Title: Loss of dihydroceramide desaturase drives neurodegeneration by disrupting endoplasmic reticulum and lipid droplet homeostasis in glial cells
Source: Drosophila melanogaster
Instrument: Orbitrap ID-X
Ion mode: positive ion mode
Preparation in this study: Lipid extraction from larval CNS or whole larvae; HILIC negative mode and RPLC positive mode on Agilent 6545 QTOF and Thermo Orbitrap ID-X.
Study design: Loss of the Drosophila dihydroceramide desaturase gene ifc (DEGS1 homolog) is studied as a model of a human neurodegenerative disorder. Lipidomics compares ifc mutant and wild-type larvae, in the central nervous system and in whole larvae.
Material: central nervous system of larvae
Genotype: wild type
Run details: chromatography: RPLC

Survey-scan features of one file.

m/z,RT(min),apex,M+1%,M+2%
800.716,21.16,2.7e5,53,12
744.653,21.16,2.3e5,50,-
1419.928,21.17,9.0e4,104,41
1414.973,21.17,3.1e5,81,44
1441.910,21.17,5.6e4,74,44
788.894,21.23,6.1e4,-,-
1442.997,21.24,9.6e4,-,-
1446.947,21.26,6.1e4,56,22
1440.989,21.27,2.1e5,92,-
1445.944,21.28,6.8e4,-,-
1171.356,21.29,1.0e5,109,95
1144.346,21.29,9.6e4,104,94
1185.372,21.29,5.1e4,103,86
1467.004,21.35,9.7e4,88,52
732.699,21.44,1.5e5,-,-
747.718,21.48,7.7e4,-,-
746.715,21.50,1.3e5,-,-
733.703,21.52,7.6e4,-,-
762.661,21.52,8.1e4,-,-
790.691,21.54,5.5e4,67,-
793.632,21.55,6.3e4,-,-
788.676,21.56,2.0e5,55,-
816.707,21.56,1.4e5,67,20
1416.989,21.56,7.0e4,-,-
1417.993,21.58,5.8e4,61,21
846.292,21.63,6.5e4,70,53
933.270,21.64,3.0e5,79,65
947.285,21.64,8.7e4,96,77
1443.005,21.65,6.3e4,100,44
1245.375,21.69,4.9e4,117,104
814.692,21.75,1.9e5,57,-
842.723,21.75,1.3e5,61,20
819.647,21.75,4.9e4,54,-
882.733,21.81,7.6e4,-,-
883.738,21.81,7.4e4,43,-
817.610,21.82,1.9e5,54,17
853.682,21.82,1.7e5,77,24
712.645,21.82,6.0e4,46,-
839.666,21.83,2.2e5,34,-
795.628,21.83,1.1e5,71,21
894.754,21.86,6.3e4,61,-
866.723,21.87,8.6e4,55,-
738.660,21.88,1.0e5,55,-
766.691,21.90,8.0e4,53,19
764.676,21.94,2.1e5,56,-
834.754,21.94,5.0e4,56,20
792.707,21.94,1.7e5,57,19
769.632,21.96,5.7e4,60,16
790.692,22.12,3.8e5,55,-
795.647,22.12,8.8e4,54,20
874.785,22.12,5.3e4,73,22
920.311,22.12,4.9e4,73,62
818.723,22.13,2.9e5,54,17
860.770,22.13,8.5e4,63,-
1007.288,22.16,4.0e5,83,78
1021.304,22.16,1.5e5,94,86
821.663,22.16,1.4e5,56,20
886.785,22.16,1.4e5,64,19
900.801,22.17,8.9e4,69,-
912.801,22.20,2.2e5,61,26
926.817,22.20,1.7e5,59,-
847.678,22.21,2.4e5,59,21
863.652,22.21,4.8e4,70,22
952.833,22.29,9.6e4,74,-
938.817,22.30,1.5e5,68,28
873.694,22.31,1.6e5,60,20
922.786,22.40,8.9e4,71,29
894.754,22.40,1.3e5,67,-
740.676,22.43,7.3e4,49,-
768.704,22.44,5.1e4,-,-
794.723,22.48,2.4e5,55,16
771.647,22.48,8.0e4,53,17
766.692,22.48,3.4e5,54,-
836.770,22.48,7.9e4,65,25
850.786,22.48,4.8e4,58,21
797.663,22.51,1.6e5,-,-
862.785,22.52,1.4e5,-,-
876.801,22.52,1.0e5,67,-
798.666,22.53,8.7e4,35,-
863.789,22.55,9.0e4,-,-
888.801,22.57,2.5e5,65,-
902.817,22.58,1.8e5,66,24
839.652,22.58,5.6e4,52,-
1095.322,22.59,2.5e5,105,-
823.678,22.59,2.4e5,65,19
1098.321,22.59,1.6e5,56,28
1097.322,22.61,2.2e5,-,-
865.668,22.70,9.2e4,65,-
928.832,22.70,3.1e5,74,23
885.765,22.70,8.3e4,60,23
912.784,22.72,5.4e4,-,-
909.752,22.74,6.4e4,40,-
880.718,22.74,1.2e5,73,25
954.848,22.75,3.2e5,68,27
877.717,22.75,1.0e5,23,-
891.684,22.75,9.6e4,67,-
908.749,22.76,8.7e4,-,-
911.781,22.76,8.7e4,-,-
806.723,22.77,5.2e4,-,-
924.801,22.80,3.7e5,75,26
981.867,22.80,6.2e4,-,-
923.781,22.80,5.8e4,-,-
901.725,22.80,1.1e5,76,29
966.848,22.80,1.1e5,75,30
980.864,22.82,7.8e4,-,-
832.739,22.83,5.9e4,55,-
473.265,22.83,5.5e4,-,-
728.659,22.83,5.8e4,53,-
700.627,22.83,5.0e4,56,-
858.754,22.91,5.3e4,63,-
768.707,22.95,8.0e4,50,-
1170.342,22.95,3.9e5,88,63
1169.341,22.96,3.3e5,-,-
864.801,22.97,1.4e5,-,-
799.679,22.97,1.3e5,51,20
822.751,22.98,3.6e5,58,20
878.816,22.98,8.4e4,63,26
865.804,22.98,8.2e4,32,-
826.697,23.00,2.1e5,31,6
890.817,23.00,4.0e5,65,24
904.832,23.00,2.9e5,70,22
841.668,23.00,5.9e4,58,-
861.766,23.01,6.3e4,41,-
825.694,23.02,3.4e5,-,-
867.684,23.05,1.4e5,54,17
887.781,23.06,1.3e5,56,17
936.687,23.08,6.0e4,53,-
913.797,23.10,1.0e5,-,-
929.833,23.11,5.3e4,-,-
914.799,23.12,6.5e4,-,-
893.699,23.14,1.1e5,57,-
968.864,23.17,2.1e5,74,32
903.741,23.17,2.0e5,57,21
982.879,23.17,1.4e5,78,27
925.797,23.17,1.0e5,-,-
808.739,23.21,6.1e4,63,-
1243.360,23.22,3.6e5,121,-
834.754,23.23,8.4e4,53,-
860.770,23.26,7.3e4,66,-
862.785,23.26,5.4e4,-,-
888.801,23.27,5.0e4,-,-
796.739,23.37,8.2e4,65,-
827.710,23.39,1.5e5,60,16
892.832,23.39,1.7e5,61,20
906.848,23.39,1.2e5,66,21
932.864,23.41,3.7e5,62,23
869.699,23.41,7.7e4,58,22
889.798,23.42,5.6e4,-,-
1319.378,23.45,3.9e5,-,-
1307.363,23.45,3.9e5,-,-
1321.377,23.45,2.3e5,-,-
1309.361,23.45,9.0e4,46,-
1323.376,23.45,5.7e4,54,-
959.883,23.45,2.8e5,34,-
895.715,23.45,8.1e4,-,-
1320.378,23.47,3.1e5,-,-
1308.361,23.47,1.7e5,-,-
958.879,23.47,3.8e5,-,-
1317.379,23.47,2.9e5,123,-
1322.376,23.47,1.1e5,-,-
931.847,23.47,5.4e4,-,-
915.813,23.47,5.1e4,47,-
984.895,23.48,1.4e5,67,28
881.748,23.48,9.8e4,24,-
896.718,23.48,5.3e4,34,-
970.879,23.49,1.9e5,69,29
927.813,23.49,9.4e4,-,-
905.757,23.49,1.6e5,65,21
838.785,23.53,5.1e4,60,-
810.754,23.54,6.1e4,-,-
864.801,23.58,5.2e4,61,-
836.770,23.59,6.0e4,58,-
862.785,23.60,5.6e4,64,-
1394.396,23.64,2.7e5,68,43
1391.397,23.64,2.3e5,-,-
1392.398,23.67,3.0e5,105,-
824.770,23.73,1.2e5,50,23
852.799,23.73,1.1e5,59,22
934.879,23.75,8.3e4,61,29
855.741,23.75,8.6e4,57,-
946.879,23.76,2.6e5,71,26
920.864,23.76,1.1e5,63,25
960.895,23.77,2.0e5,70,21
881.757,23.77,2.0e5,64,21
986.910,23.79,5.8e4,79,32
902.817,23.79,3.6e5,68,-
972.895,23.79,8.8e4,66,25
907.772,23.79,6.2e4,71,28
930.848,23.80,2.9e5,78,24
1451.400,23.82,3.3e5,139,-
1429.387,23.82,3.2e5,-,-
1466.416,23.82,2.3e5,94,86
1465.416,23.82,1.6e5,-,-
1456.401,23.84,1.9e5,51,-
1430.387,23.84,1.9e5,48,17
1498.408,23.99,3.2e5,143,-
852.801,24.06,9.4e4,53,21
880.832,24.06,6.6e4,-,-
904.832,24.07,9.4e4,72,-
878.817,24.07,8.9e4,68,-
932.863,24.07,7.2e4,73,24
906.847,24.07,7.0e4,63,-
908.863,24.34,5.3e4,63,28
880.832,24.35,6.7e4,63,24
908.864,24.59,6.0e4,61,28
225.209,24.98,7.0e4,-,-
225.209,25.11,7.0e4,-,-
225.209,25.17,7.2e4,-,-
